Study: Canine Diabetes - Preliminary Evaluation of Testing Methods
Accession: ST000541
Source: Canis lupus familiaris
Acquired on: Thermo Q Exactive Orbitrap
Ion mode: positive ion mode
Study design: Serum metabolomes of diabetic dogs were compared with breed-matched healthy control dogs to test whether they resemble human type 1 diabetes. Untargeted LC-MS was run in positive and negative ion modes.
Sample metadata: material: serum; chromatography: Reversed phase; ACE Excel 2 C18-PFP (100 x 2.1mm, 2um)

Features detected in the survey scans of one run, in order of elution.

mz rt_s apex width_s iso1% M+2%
138.013 511 1.3e6 2 - -
129.007 511 7.7e5 2 - -
116.034 511 6.9e5 2 5 -
150.023 511 5.5e5 2 21 -
313.070 511 3.0e5 2 - -
318.049 511 1.7e5 2 - -
127.526 511 4.9e5 2 - -
160.024 511 4.4e5 2 5 -
79.018 511 3.5e5 2 - -
213.018 511 2.8e5 2 - -
89.507 511 1.1e6 1 - -
306.190 511 1.7e5 2 15 -
283.114 511 4.0e5 2 13 -
184.144 511 2.5e5 2 - -
90.507 512 1.9e5 1 - -
109.042 512 2.0e5 51 - -
302.113 512 4.5e5 2 18 -
82.022 513 5.9e5 4 - -
79.018 513 3.2e5 3 - -
89.507 513 1.4e6 3 - -
83.517 513 2.1e5 1 - -
90.507 513 2.1e5 4 - -
148.553 513 1.7e5 2 - -
148.052 514 1.3e6 2 - -
157.086 514 4.6e5 2 12 -
175.096 514 2.4e5 2 - -
239.058 514 3.2e5 2 11 31
83.517 514 2.1e5 1 - -
168.565 514 2.0e5 3 13 -
83.517 515 2.2e5 1 - -
77.999 515 1.7e5 5 - -
89.507 516 1.2e6 1 - -
79.018 516 3.0e5 2 - -
88.076 516 2.3e5 69 - -
313.161 516 1.7e5 3 20 -
182.129 516 2.1e5 2 13 -
83.517 517 2.5e5 6 - -
95.044 517 2.4e5 3 - -
106.029 517 1.8e5 112 - -
82.537 518 4.7e5 17 - -
139.058 518 2.8e5 2 - -
89.507 518 1.4e6 3 - -
102.007 518 3.1e5 9 - -
591.301 518 1.9e5 2 67 -
363.237 518 2.5e5 2 21 -
95.044 519 2.4e5 3 - -
97.991 519 5.3e5 142 - -
89.507 519 1.2e6 2 - -
82.022 519 6.4e5 2 - -
271.115 519 4.7e5 2 14 -
90.507 519 2.1e5 4 - -
194.081 520 2.9e5 2 11 -
157.544 520 1.7e5 2 17 -
79.018 520 3.5e5 4 - -
204.110 521 1.9e5 2 - -
164.558 521 1.9e5 2 13 -
189.065 521 9.5e5 2 9 3
329.156 521 2.5e5 2 16 -
139.052 521 5.7e5 2 - -
283.114 522 1.9e5 2 - -
82.022 522 6.1e5 2 - -
90.507 522 1.8e5 1 - -
363.237 523 7.0e5 3 20 -
111.537 523 5.4e5 141 - -
154.990 523 4.9e5 143 - -
102.061 523 3.3e5 7 - -
221.609 523 3.2e5 2 26 -
83.517 523 2.4e5 5 - -
139.018 523 8.0e5 226 - -
97.514 523 3.3e5 142 - -
79.018 523 3.3e5 2 - -
89.507 523 1.3e6 1 - -
82.022 523 6.1e5 2 - -
102.007 523 3.0e5 3 - -
90.507 523 1.9e5 2 - -
430.106 524 2.2e5 2 23 -
144.039 524 3.7e5 4 - -
169.086 524 3.0e5 3 11 -
82.022 525 5.9e5 1 - -
89.507 525 1.2e6 1 - -
90.507 525 1.9e5 1 - -
153.091 526 1.7e5 3 - -
142.572 526 1.7e5 3 - -
84.064 526 3.0e5 20 7 -
171.101 526 2.9e5 3 10 -
142.122 526 2.4e5 3 - -
111.080 526 2.3e5 3 - -
208.190 526 3.5e5 3 14 -
194.175 526 2.0e5 3 - -
89.060 526 5.1e5 2 6 -
121.557 526 2.4e5 3 - -
142.070 526 1.2e6 3 - -
130.562 526 3.4e5 2 - -
79.018 526 3.3e5 2 - -
164.552 526 2.6e5 2 24 -
166.086 526 2.1e5 2 - -
130.086 526 1.9e5 4 - -
282.010 527 2.8e5 3 - -
188.128 527 4.0e5 3 9 -
89.507 527 1.3e6 3 - -
